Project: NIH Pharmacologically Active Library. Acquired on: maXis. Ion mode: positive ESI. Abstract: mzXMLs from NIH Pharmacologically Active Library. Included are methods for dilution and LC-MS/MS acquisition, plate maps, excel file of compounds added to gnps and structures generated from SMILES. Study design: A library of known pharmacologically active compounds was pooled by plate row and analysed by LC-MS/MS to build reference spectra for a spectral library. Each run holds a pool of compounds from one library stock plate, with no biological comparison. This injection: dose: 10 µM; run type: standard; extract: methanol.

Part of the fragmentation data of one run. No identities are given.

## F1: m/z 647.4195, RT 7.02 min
|Ion m/z|Abund|
|:-:|:-:|
|647.427|999|
|537.405|394|
|207.136|235|
|535.081|203|
|645.632|199|
|400.142|195|
|109.096|191|
|345.651|191|
|98.066|187|
|103.143|179|
|141.167|179|
|602.423|175|
|122.089|171|
|134.997|171|
|118.080|167|
|608.406|167|
|404.266|163|
|251.929|155|
|329.124|155|
|551.737|151|
|274.215|147|
|643.429|147|
|252.874|143|
|487.953|143|
|538.396|135|
|377.321|131|
|537.588|131|
|611.375|131|

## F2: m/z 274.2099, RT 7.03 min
|Ion m/z|Abund|
|:-:|:-:|
|258.185|999|
|259.190|472|
|244.170|174|
|260.191|109|
|230.151|96|
|245.174|92|
|231.158|64|
|174.090|48|
|249.135|43|
|242.152|41|
|202.125|36|
|243.160|34|
|235.120|34|
|228.141|30|
|218.152|28|
|229.148|24|
|261.191|22|
|121.097|19|
|216.142|18|
|200.102|17|
|172.103|17|
|233.195|17|
|203.130|17|
|150.143|16|
|195.035|16|
|160.112|15|
|207.013|15|
|258.009|15|

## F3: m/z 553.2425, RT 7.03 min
|Ion m/z|Abund|
|:-:|:-:|
|553.250|999|
|419.171|155|
|551.629|143|
|223.063|129|
|551.347|107|
|242.104|94|
|550.629|88|
|433.912|86|
|550.429|86|
|217.207|85|
|551.288|78|
|298.346|72|
|185.954|70|
|420.173|70|
|456.909|70|
|491.433|70|
|539.852|70|
|254.206|68|
|266.128|67|
|544.101|67|
|133.097|65|
|419.298|65|
|283.270|63|
|285.997|63|
|467.241|63|
|120.085|62|
|398.333|62|
|472.180|62|

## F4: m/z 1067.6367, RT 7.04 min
|Ion m/z|Abund|
|:-:|:-:|
|553.254|999|
|554.259|433|
|555.262|122|
|419.184|63|
|537.391|50|
|558.274|35|
|538.400|29|
|480.778|26|
|513.047|26|
|377.329|26|
|243.099|25|
|267.194|25|
|551.412|24|
|129.986|23|
|245.270|23|
|552.421|23|
|429.731|22|
|556.315|22|
|420.183|22|
|547.831|22|
|551.306|22|
|224.940|21|
|275.228|21|
|553.098|21|
|553.899|21|
|460.490|20|
|482.062|20|
|539.150|19|

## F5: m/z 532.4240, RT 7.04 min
|Ion m/z|Abund|
|:-:|:-:|
|119.089|999|
|143.017|604|
|385.173|401|
|499.300|389|
|489.322|376|
|132.993|339|
|133.030|308|
|231.207|296|
|261.148|296|
|345.208|296|
|81.084|290|
|369.200|290|
|161.025|284|
|367.027|284|
|103.058|278|
|133.066|278|
|207.093|271|
|382.711|271|
|447.226|271|
|115.021|265|
|112.069|259|
|125.883|259|
|529.429|259|
|530.285|259|
|120.087|253|
|134.074|253|
|157.102|253|
|397.337|247|

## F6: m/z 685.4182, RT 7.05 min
|Ion m/z|Abund|
|:-:|:-:|
|683.385|999|
|218.992|948|
|583.400|948|
|146.864|865|
|385.176|849|
|177.131|766|
|575.533|766|
|588.208|733|
|199.983|716|
|553.230|716|
|178.025|699|
|360.026|699|
|629.375|666|
|329.103|649|
|656.587|649|
|671.992|633|
|537.388|616|
|629.310|616|
|397.238|583|
|549.239|583|
|427.201|566|
|683.464|566|
|320.216|533|
|401.270|533|
|520.722|516|
|265.959|500|
|322.306|500|
|247.056|466|

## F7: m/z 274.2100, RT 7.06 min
|Ion m/z|Abund|
|:-:|:-:|
|258.186|999|
|259.190|389|
|244.169|167|
|243.156|67|
|260.192|65|
|245.172|59|
|203.132|35|
|229.149|35|
|174.093|34|
|230.153|28|
|188.104|25|
|216.135|24|
|202.118|23|
|249.137|23|
|158.096|22|
|179.977|21|
|217.136|21|
|64.026|18|
|92.918|17|
|80.910|17|
|231.157|17|
|111.913|17|
|184.902|17|
|99.884|16|
|216.074|16|
|201.116|16|
|215.138|16|
|228.138|16|

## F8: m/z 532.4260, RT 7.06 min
|Ion m/z|Abund|
|:-:|:-:|
|104.998|999|
|143.016|896|
|89.017|542|
|198.015|508|
|120.966|474|
|135.079|474|
|141.070|456|
|255.006|439|
|487.927|431|
|115.020|413|
|385.163|396|
|467.107|388|
|179.044|370|
|199.151|370|
|386.157|370|
|119.086|362|
|214.080|362|
|459.333|362|
|488.912|353|
|143.046|344|
|496.453|336|
|529.300|327|
|216.981|319|
|369.204|310|
|145.012|301|
|106.999|293|
|319.966|293|
|403.166|293|

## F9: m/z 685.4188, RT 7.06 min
|Ion m/z|Abund|
|:-:|:-:|
|537.397|999|
|559.243|854|
|260.168|709|
|305.139|709|
|538.402|695|
|107.085|637|
|679.826|637|
|538.364|623|
|347.189|594|
|263.207|579|
|539.376|579|
|159.096|565|
|313.153|565|
|447.293|536|
|221.029|521|
|363.751|521|
|367.142|521|
|419.208|521|
|307.089|507|
|324.146|507|
|680.496|507|
|154.105|492|
|183.069|492|
|184.889|492|
|329.088|492|
|415.809|492|
|682.096|492|
|375.240|478|

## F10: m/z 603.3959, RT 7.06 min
|Ion m/z|Abund|
|:-:|:-:|
|537.390|999|
|557.402|644|
|538.394|533|
|400.170|422|
|162.930|407|
|309.179|377|
|505.228|363|
|338.015|348|
|601.557|333|
|418.814|318|
|293.238|311|
|537.252|311|
|222.986|289|
|446.095|289|
|329.189|281|
|531.386|281|
|487.377|274|
|527.287|274|
|570.825|274|
|531.422|266|
|405.704|259|
|601.468|259|
|267.116|237|
|533.287|237|
|601.211|237|
|235.002|222|
|245.223|222|
|393.217|222|

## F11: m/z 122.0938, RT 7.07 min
|Ion m/z|Abund|
|:-:|:-:|
|107.071|999|
|106.064|862|
|120.085|450|
|106.103|108|

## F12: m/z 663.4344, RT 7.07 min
|Ion m/z|Abund|
|:-:|:-:|
|495.270|999|
|552.328|689|
|137.010|540|
|623.268|540|
|496.287|520|
|551.338|510|
|332.037|489|
|661.861|489|
|420.244|479|
|440.191|479|
|239.155|469|
|146.093|459|
|487.733|459|
|285.109|440|
|384.145|440|
|190.935|410|
|303.081|410|
|312.294|410|
|251.111|400|
|487.338|400|
|415.293|390|
|607.449|390|
|621.525|390|
|383.142|380|
|383.100|370|
|401.222|370|
|521.308|370|
|218.997|360|

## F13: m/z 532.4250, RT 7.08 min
|Ion m/z|Abund|
|:-:|:-:|
|143.015|999|
|234.993|533|
|337.288|375|
|254.853|339|
|162.019|321|
|497.825|321|
|261.051|309|
|464.033|303|
|112.108|285|
|104.998|279|
|144.012|279|
|243.124|279|
|121.088|266|
|133.830|266|
|158.966|266|
|216.982|266|
|403.177|266|
|119.088|260|
|529.337|260|
|95.004|254|
|144.962|254|
|119.010|248|
|166.961|248|
|136.126|242|
|463.197|242|
|129.147|236|
|256.177|236|
|370.237|236|

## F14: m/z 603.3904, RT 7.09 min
|Ion m/z|Abund|
|:-:|:-:|
|537.391|999|
|603.391|868|
|200.975|476|
|566.411|467|
|216.979|430|
|547.356|430|
|601.372|420|
|182.101|401|
|439.519|383|
|526.465|373|
|225.140|355|
|226.956|355|
|275.158|345|
|366.276|345|
|539.390|345|
|546.239|345|
|600.849|345|
|119.082|336|
|213.929|327|
|239.167|318|
|467.310|318|
|516.144|308|
|386.168|299|
|445.271|299|
|234.954|271|
|538.304|271|
|518.689|261|
|540.301|261|

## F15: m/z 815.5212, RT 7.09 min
|Ion m/z|Abund|
|:-:|:-:|
|537.393|999|
|538.396|604|
|133.096|297|
|453.058|297|
|513.250|271|
|295.352|261|
|301.161|246|
|700.432|246|
|285.875|236|
|143.101|225|
|346.796|225|
|320.854|220|
|463.107|220|
|369.323|215|
|302.056|210|
|458.501|210|
|669.074|210|
|300.164|200|
|537.130|200|
|302.029|195|
|612.537|195|
|797.502|195|
|302.139|190|
|477.284|190|
|699.426|179|
|796.115|179|
|301.061|174|
|655.389|174|

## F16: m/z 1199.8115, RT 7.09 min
|Ion m/z|Abund|
|:-:|:-:|
|537.390|999|
|538.392|514|
|686.439|411|
|685.431|371|
|539.393|159|
|436.707|140|
|107.962|121|
|523.327|119|
|251.272|114|
|538.239|107|
|691.254|105|
|536.190|103|
|482.914|100|
|687.450|98|
|171.930|93|
|593.359|93|
|638.943|93|
|538.184|91|
|360.094|89|
|393.908|89|
|627.005|89|
|600.713|86|
|664.418|86|
|688.609|86|
|528.435|84|
|122.111|82|
|570.340|82|
|453.770|79|

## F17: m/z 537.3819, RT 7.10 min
|Ion m/z|Abund|
|:-:|:-:|
|369.203|999|
|535.302|688|
|156.076|599|
|220.792|566|
|493.553|566|
|102.094|555|
|163.154|544|
|330.722|544|
|500.809|544|
|529.704|544|
|139.138|532|
|359.984|532|
|493.336|522|
|167.992|510|
|331.138|500|
|493.199|500|
|193.208|477|
|490.714|477|
|151.034|466|
|280.740|455|
|219.011|444|
|361.277|444|
|478.747|444|
|115.057|433|
|436.287|433|
|222.921|422|
|355.118|422|
|485.332|422|

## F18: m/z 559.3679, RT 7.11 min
|Ion m/z|Abund|
|:-:|:-:|
|229.030|999|
|529.332|958|
|557.667|916|
|298.139|895|
|557.498|895|
|425.705|853|
|254.088|833|
|522.035|833|
|109.096|791|
|188.153|791|
|390.223|791|
|552.574|770|
|301.130|749|
|520.300|749|
|169.004|708|
|339.279|708|
|378.742|708|
|541.227|708|
|281.307|666|
|327.120|666|
|521.362|645|
|160.006|624|
|260.068|624|
|304.254|624|
|417.218|624|
|501.535|624|
|539.441|624|
|163.141|604|

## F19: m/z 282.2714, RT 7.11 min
|Ion m/z|Abund|
|:-:|:-:|
|202.865|999|
|217.117|979|
|114.103|959|
|114.965|899|
|197.117|899|
|210.126|899|
|172.124|859|
|280.170|859|
|183.099|839|
|184.109|839|
|154.959|799|
|217.073|779|
|198.214|759|
|239.069|739|
|76.018|700|
|99.082|700|
|198.123|619|
|71.089|539|
|194.033|539|
|171.102|500|
|187.867|340|
|199.053|240|

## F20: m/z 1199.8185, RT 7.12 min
|Ion m/z|Abund|
|:-:|:-:|
|537.395|999|
|685.438|309|
|539.391|271|
|538.396|240|
|732.147|110|
|413.660|102|
|689.492|102|
|686.401|98|
|357.056|92|
|762.320|87|
|686.445|85|
|328.742|83|
|379.928|83|
|271.860|81|
|404.106|81|
|269.009|79|
|431.759|79|
|687.435|79|
|413.203|77|
|530.615|77|
|372.923|75|
|691.438|75|
|1196.810|75|
|445.376|71|
|514.134|71|
|540.382|71|
|642.344|69|
|298.841|67|

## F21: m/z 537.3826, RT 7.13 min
|Ion m/z|Abund|
|:-:|:-:|
|369.208|999|
|370.207|923|
|281.042|784|
|220.180|721|
|286.266|721|
|468.929|708|
|494.947|708|
|242.910|683|
|336.787|671|
|136.850|620|
|324.734|620|
|402.763|620|
|498.052|620|
|146.960|582|
|301.134|582|
|535.410|582|
|123.123|557|
|271.316|557|
|108.047|544|
|215.074|544|
|390.129|544|
|534.115|544|
|132.008|531|
|90.974|519|
|229.027|519|
|287.146|519|
|299.058|519|
|322.149|519|

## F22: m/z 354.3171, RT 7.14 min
|Ion m/z|Abund|
|:-:|:-:|
|113.078|999|
|193.197|688|
|305.147|611|
|158.931|588|
|100.073|577|
|155.949|577|
|210.112|555|
|326.152|555|
|334.221|544|
|167.064|533|
|226.157|533|
|286.199|522|
|256.094|500|
|150.094|455|
|212.209|444|
|130.044|422|
|321.129|422|
|339.144|411|
|96.088|377|
|111.116|366|
|133.085|366|
|293.150|366|
|137.127|355|
|211.181|355|
|277.259|344|
|152.093|333|
|352.221|322|
|349.135|278|

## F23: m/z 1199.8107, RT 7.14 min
|Ion m/z|Abund|
|:-:|:-:|
|537.394|999|
|538.394|416|
|685.436|412|
|539.395|159|
|686.426|107|
|338.408|98|
|361.913|76|
|216.920|73|
|504.916|73|
|688.415|71|
|530.689|70|
|554.879|70|
|331.095|68|
|686.481|68|
|225.170|67|
|627.549|67|
|701.228|67|
|477.872|65|
|1199.796|65|
|427.387|64|
|498.905|64|
|393.360|62|
|462.529|62|
|685.495|62|
|1127.741|62|
|334.894|61|
|370.705|61|
|712.930|61|

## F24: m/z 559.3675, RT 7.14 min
|Ion m/z|Abund|
|:-:|:-:|
|269.121|999|
|328.883|982|
|446.213|894|
|184.167|876|
|434.298|842|
|557.430|842|
|277.117|824|
|184.886|789|
|145.056|736|
|317.153|736|
|426.215|719|
|372.424|701|
|505.274|701|
|296.133|666|
|541.246|666|
|556.343|666|
|517.362|631|
|380.336|613|
|509.367|613|
|526.388|613|
|109.103|578|
|179.108|578|
|234.000|578|
|460.404|578|
|516.322|578|
|302.053|561|
|519.359|561|
|318.122|508|

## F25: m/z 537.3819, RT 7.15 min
|Ion m/z|Abund|
|:-:|:-:|
|369.208|999|
|197.137|346|
|255.241|339|
|430.916|320|
|435.494|320|
|143.019|314|
|268.035|314|
|319.263|314|
|251.194|307|
|532.663|307|
|459.325|301|
|267.003|288|
|322.203|288|
|370.223|288|
|144.965|282|
|208.132|282|
|464.497|282|
|234.991|275|
|323.187|275|
|380.689|275|
|512.178|275|
|468.017|269|
|129.985|263|
|427.473|263|
|459.560|263|
|482.727|263|
|123.121|256|
|287.821|256|

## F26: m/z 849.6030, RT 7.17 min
|Ion m/z|Abund|
|:-:|:-:|
|538.387|999|
|537.393|757|
|251.241|351|
|695.979|345|
|301.175|321|
|331.137|321|
|324.698|309|
|596.064|309|
|846.552|309|
|305.098|297|
|572.987|297|
|845.620|297|
|204.043|285|
|539.631|285|
|811.034|272|
|361.100|266|
|264.928|260|
|539.395|260|
|143.011|248|
|337.223|248|
|431.966|242|
|464.853|242|
|321.314|236|
|478.173|230|
|629.152|224|
|664.389|224|
|847.682|224|
|331.237|218|

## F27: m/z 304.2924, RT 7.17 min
|Ion m/z|Abund|
|:-:|:-:|
|212.239|999|
|91.051|878|
|179.023|573|
|53.988|547|
|240.181|443|
|136.992|417|
|234.128|400|
|122.098|391|
|129.068|382|
|158.963|365|
|271.041|365|
|110.986|356|
|174.974|339|
|239.143|339|
|172.106|330|
|161.936|313|
|276.147|313|
|118.928|304|
|220.172|295|
|245.120|295|
|158.104|287|
|212.856|287|
|116.937|278|
|182.230|226|
|177.081|200|
|286.212|182|
|173.980|78|

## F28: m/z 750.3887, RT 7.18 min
|Ion m/z|Abund|
|:-:|:-:|
|709.383|999|
|537.388|729|
|710.384|574|
|695.351|546|
|653.343|513|
|693.334|469|
|712.381|375|
|712.361|304|
|711.377|281|
|748.443|276|
|458.174|270|
|578.320|270|
|239.085|265|
|350.215|265|
|685.438|260|
|507.733|254|
|709.998|254|
|169.049|237|
|253.172|232|
|509.151|232|
|708.161|232|
|249.279|226|
|465.183|226|
|217.771|221|
|707.382|221|
|332.157|215|
|485.100|215|
|551.317|215|

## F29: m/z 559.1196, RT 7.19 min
|Ion m/z|Abund|
|:-:|:-:|
|117.096|999|
|429.286|902|
|301.061|886|
|516.326|854|
|556.339|854|
|226.121|773|
|219.166|725|
|305.891|709|
|232.978|677|
|324.791|660|
|414.280|644|
|187.911|628|
|517.331|628|
|427.226|612|
|491.327|612|
|289.160|596|
|207.031|580|
|498.314|580|
|557.287|580|
|402.216|564|
|422.210|548|
|258.226|531|
|283.203|531|
|473.336|500|
|513.391|500|
|528.495|500|
|226.951|467|
|540.903|467|

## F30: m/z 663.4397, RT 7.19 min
|Ion m/z|Abund|
|:-:|:-:|
|495.265|999|
|551.327|916|
|661.453|842|
|383.144|759|
|164.106|555|
|117.068|537|
|163.073|500|
|440.213|500|
|158.961|481|
|616.485|462|
|148.116|453|
|203.146|453|
|607.394|444|
|311.297|407|
|424.077|398|
|608.427|398|
|217.983|389|
|608.381|389|
|147.110|379|
|537.392|379|
|627.550|379|
|281.772|370|
|350.889|370|
|496.259|370|
|384.151|361|
|439.199|351|
|441.232|351|
|663.448|351|

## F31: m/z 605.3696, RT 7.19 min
|Ion m/z|Abund|
|:-:|:-:|
|537.396|999|
|603.403|543|
|538.400|517|
|109.103|456|
|210.057|456|
|242.869|430|
|440.054|430|
|338.345|394|
|439.282|394|
|519.597|386|
|501.393|377|
|287.132|368|
|519.338|368|
|603.454|359|
|316.296|350|
|463.733|350|
|493.262|350|
|563.422|350|
|565.460|350|
|602.237|350|
|351.691|342|
|567.459|342|
|202.964|333|
|488.288|333|
|539.391|307|
|165.087|298|
|522.391|298|
|588.532|289|

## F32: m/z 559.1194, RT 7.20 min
|Ion m/z|Abund|
|:-:|:-:|
|255.146|999|
|121.099|983|
|457.288|967|
|358.242|950|
|123.096|884|
|426.321|835|
|313.199|803|
|328.107|803|
|348.001|787|
|522.509|787|
|493.412|770|
|557.478|770|
|248.017|753|
|281.294|721|
|184.897|705|
|235.027|705|
|333.166|705|
|345.215|705|
|528.353|705|
|207.042|688|
|379.211|688|
|211.149|672|
|183.107|655|
|226.038|655|
|302.119|655|
|346.788|655|
|386.247|655|
|515.408|655|

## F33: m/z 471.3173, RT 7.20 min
|Ion m/z|Abund|
|:-:|:-:|
|471.322|999|
|186.087|344|
|199.145|338|
|349.161|331|
|184.889|317|
|469.253|317|
|469.281|310|
|469.343|290|
|468.451|270|
|289.244|257|
|431.954|257|
|454.338|257|
|454.436|257|
|429.294|250|
|281.220|243|
|135.109|236|
|288.233|236|
|323.687|236|
|414.414|236|
|452.402|230|
|158.106|223|
|205.187|223|
|343.154|223|
|348.195|216|
|415.212|216|
|107.085|209|
|149.130|209|
|408.173|209|

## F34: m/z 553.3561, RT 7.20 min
|Ion m/z|Abund|
|:-:|:-:|
|285.008|999|
|281.049|846|
|225.048|658|
|341.027|635|
|223.084|623|
|551.636|611|
|248.246|599|
|86.882|588|
|441.190|588|
|340.277|564|
|224.064|552|
|551.342|552|
|109.094|529|
|355.060|529|
|266.995|517|
|289.935|517|
|539.288|505|
|105.060|494|
|331.312|470|
|186.092|458|
|207.033|458|
|376.167|458|
|509.353|458|
|525.278|447|
|123.953|435|
|227.027|435|
|299.067|435|
|479.160|435|

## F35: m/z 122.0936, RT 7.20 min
|Ion m/z|Abund|
|:-:|:-:|
|106.066|999|
|100.278|550|
|107.076|438|
|122.094|387|
|119.645|71|

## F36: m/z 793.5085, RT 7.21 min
|Ion m/z|Abund|
|:-:|:-:|
|537.403|999|
|215.153|852|
|538.385|808|
|426.293|749|
|616.470|734|
|496.307|720|
|294.928|705|
|470.715|690|
|791.573|646|
|534.395|631|
|273.063|617|
|117.088|602|
|535.380|602|
|163.149|588|
|363.277|588|
|485.262|588|
|302.866|573|
|401.175|573|
|498.678|573|
|505.358|573|
|747.506|558|
|133.085|543|
|277.064|543|
|279.098|543|
|283.139|543|
|685.409|543|
|693.412|543|
|282.129|529|

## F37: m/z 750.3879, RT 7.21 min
|Ion m/z|Abund|
|:-:|:-:|
|709.375|999|
|710.383|805|
|711.367|744|
|709.427|320|
|507.226|243|
|522.377|202|
|234.954|198|
|542.723|194|
|747.489|190|
|614.351|186|
|278.128|178|
|331.135|178|
|526.355|170|
|194.924|166|
|693.351|166|
|379.820|162|
|447.142|162|
|487.189|162|
|579.316|162|
|296.091|158|
|685.420|158|
|223.096|154|
|600.899|154|
|623.348|154|
|708.992|154|
|139.950|150|
|506.186|150|
|529.974|150|

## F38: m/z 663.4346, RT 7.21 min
|Ion m/z|Abund|
|:-:|:-:|
|552.327|999|
|383.140|797|
|496.262|757|
|439.199|737|
|237.110|656|
|495.258|656|
|607.385|656|
|440.200|636|
|663.425|626|
|559.130|596|
|251.048|515|
|259.190|484|
|363.175|474|
|278.284|454|
|516.326|454|
|384.129|444|
|327.098|434|
|417.263|434|
|353.313|424|
|440.246|424|
|537.270|424|
|608.401|414|
|250.169|394|
|551.311|394|
|661.442|383|
|497.275|373|
|262.149|363|
|359.807|363|

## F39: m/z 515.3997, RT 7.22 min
|Ion m/z|Abund|
|:-:|:-:|
|143.014|999|
|115.024|493|
|104.998|364|
|161.032|279|
|259.834|226|
|290.138|218|
|105.074|214|
|133.032|210|
|89.002|202|
|512.348|202|
|91.002|186|
|147.059|178|
|285.727|178|
|118.022|174|
|187.139|174|
|308.210|174|
|324.217|170|
|478.298|170|
|497.021|170|
|108.090|166|
|177.168|166|
|128.950|162|
|135.117|162|
|145.010|162|
|358.343|154|
|489.894|154|
|513.418|150|
|106.992|138|

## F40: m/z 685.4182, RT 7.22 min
|Ion m/z|Abund|
|:-:|:-:|
|537.403|999|
|540.407|670|
|271.266|633|
|296.996|621|
|543.414|597|
|538.405|561|
|201.924|549|
|311.300|549|
|347.289|549|
|397.352|549|
|441.214|549|
|155.065|536|
|553.374|536|
|333.184|524|
|372.700|524|
|385.152|524|
|289.125|512|
|171.802|500|
|483.522|500|
|286.124|475|
|554.855|475|
|630.204|475|
|683.302|475|
|365.241|463|
|683.484|451|
|571.443|427|
|683.422|427|
|405.183|402|

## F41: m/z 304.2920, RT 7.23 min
|Ion m/z|Abund|
|:-:|:-:|
|212.235|999|
|274.139|252|
|159.121|218|
|274.261|218|
|91.051|213|
|110.988|213|
|121.025|203|
|233.108|198|
|298.064|198|
|270.029|188|
|113.937|183|
|204.097|183|
|259.122|183|
|199.145|173|
|229.141|158|
|286.168|158|
|302.284|153|
|212.113|148|
|191.006|143|
|198.096|84|
|221.129|69|

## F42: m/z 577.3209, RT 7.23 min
|Ion m/z|Abund|
|:-:|:-:|
|240.962|999|
|409.150|559|
|575.379|470|
|159.880|447|
|577.329|447|
|285.263|440|
|286.030|418|
|236.834|403|
|242.954|403|
|326.364|388|
|575.513|388|
|540.361|380|
|575.331|373|
|157.022|365|
|215.083|343|
|439.160|343|
|557.446|343|
|302.149|320|
|170.935|313|
|193.086|313|
|575.468|313|
|222.952|306|
|456.411|306|
|533.346|306|
|371.276|298|
|391.305|298|
|505.331|298|
|227.142|291|

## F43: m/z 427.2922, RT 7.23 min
|Ion m/z|Abund|
|:-:|:-:|
|95.083|999|
|285.159|964|
|183.074|948|
|205.960|861|
|212.140|861|
|368.244|810|
|277.202|758|
|407.265|723|
|148.125|655|
|217.965|655|
|351.170|637|
|152.046|603|
|313.227|603|
|107.946|551|
|382.298|551|
|323.175|534|
|268.203|517|
|413.365|500|
|47.922|258|
|193.155|258|
|423.969|258|

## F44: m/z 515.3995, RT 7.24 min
|Ion m/z|Abund|
|:-:|:-:|
|143.016|999|
|104.999|281|
|115.023|233|
|161.030|225|
|95.969|151|
|219.118|151|
|323.218|148|
|405.244|148|
|91.095|143|
|121.102|143|
|486.472|140|
|134.090|135|
|185.037|135|
|106.994|130|
|385.203|127|
|144.017|125|
|161.053|125|
|226.953|125|
|149.045|122|
|373.177|122|
|267.061|117|
|231.204|114|
|427.332|114|
|179.054|111|
|294.149|111|
|471.903|106|
|171.946|103|
|287.277|103|

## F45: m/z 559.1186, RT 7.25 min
|Ion m/z|Abund|
|:-:|:-:|
|556.342|999|
|117.088|896|
|135.123|896|
|273.059|810|
|135.090|775|
|223.078|775|
|270.985|775|
|299.082|775|
|196.143|758|
|357.157|758|
|269.009|741|
|287.024|741|
|478.259|741|
|268.008|723|
|389.398|706|
|184.902|672|
|225.056|672|
|284.024|672|
|534.303|672|
|285.146|655|
|359.061|655|
|483.452|655|
|557.468|655|
|227.022|637|
|519.344|637|
|520.340|637|
|108.115|620|
|161.010|620|

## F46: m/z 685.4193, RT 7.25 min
|Ion m/z|Abund|
|:-:|:-:|
|165.086|999|
|101.059|861|
|537.396|861|
|474.128|830|
|384.133|815|
|173.122|769|
|177.089|769|
|171.065|738|
|622.543|707|
|294.053|692|
|305.943|676|
|384.664|676|
|116.086|661|
|538.405|661|
|370.118|645|
|385.211|645|
|123.118|630|
|229.941|630|
|301.292|630|
|415.277|615|
|647.509|615|
|296.855|599|
|171.096|584|
|318.139|584|
|597.293|584|
|366.878|569|
|453.265|569|
|615.358|569|

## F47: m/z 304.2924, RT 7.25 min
|Ion m/z|Abund|
|:-:|:-:|
|212.237|999|
|117.959|465|
|91.055|456|
|171.099|439|
|189.151|379|
|122.094|353|
|185.119|327|
|203.088|327|
|214.126|327|
|144.940|319|
|134.984|301|
|270.042|301|
|287.142|276|
|182.074|233|
|267.956|198|
|212.768|190|
|302.271|172|
|110.990|164|
|209.869|164|
|202.873|103|

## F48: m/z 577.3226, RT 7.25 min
|Ion m/z|Abund|
|:-:|:-:|
|240.960|999|
|168.938|616|
|574.379|551|
|481.542|504|
|274.116|458|
|107.087|448|
|170.937|439|
|215.121|439|
|574.436|430|
|186.948|411|
|218.082|411|
|348.789|392|
|255.155|383|
|304.132|383|
|264.901|373|
|339.147|373|
|278.164|364|
|334.111|364|
|539.135|364|
|127.110|355|
|301.126|355|
|457.376|355|
|533.627|355|
|574.334|355|
|358.954|345|
|503.150|345|
|575.375|345|
|150.133|336|

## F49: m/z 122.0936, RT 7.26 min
|Ion m/z|Abund|
|:-:|:-:|
|106.065|999|
|120.083|747|
|107.075|307|
|108.076|300|
|74.099|286|
|82.899|272|

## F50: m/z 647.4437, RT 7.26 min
|Ion m/z|Abund|
|:-:|:-:|
|287.196|999|
|129.065|887|
|562.438|870|
|136.110|806|
|256.157|790|
|405.179|774|
|362.246|757|
|514.152|757|
|301.182|741|
|174.061|726|
|518.322|726|
|421.375|677|
|109.096|661|
|129.987|661|
|200.127|661|
|301.133|645|
|454.249|645|
|270.857|628|
|403.198|628|
|536.928|628|
|184.889|613|
|355.249|613|
|396.361|613|
|537.405|613|
|589.385|613|
|177.113|596|
|268.846|596|
|133.998|580|

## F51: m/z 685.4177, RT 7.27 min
|Ion m/z|Abund|
|:-:|:-:|
|255.232|999|
|377.314|965|
|539.427|896|
|336.360|878|
|538.398|878|
|537.406|861|
|673.422|827|
|143.034|810|
|129.981|792|
|194.080|792|
|547.123|792|
|518.073|758|
|668.545|741|
|387.265|723|
|393.253|723|
|176.026|706|
|645.395|706|
|239.965|689|
|346.803|689|
|380.371|689|
|545.323|689|
|610.386|672|
|340.696|655|
|440.187|655|
|296.177|637|
|577.320|637|
|647.358|637|
|126.093|620|
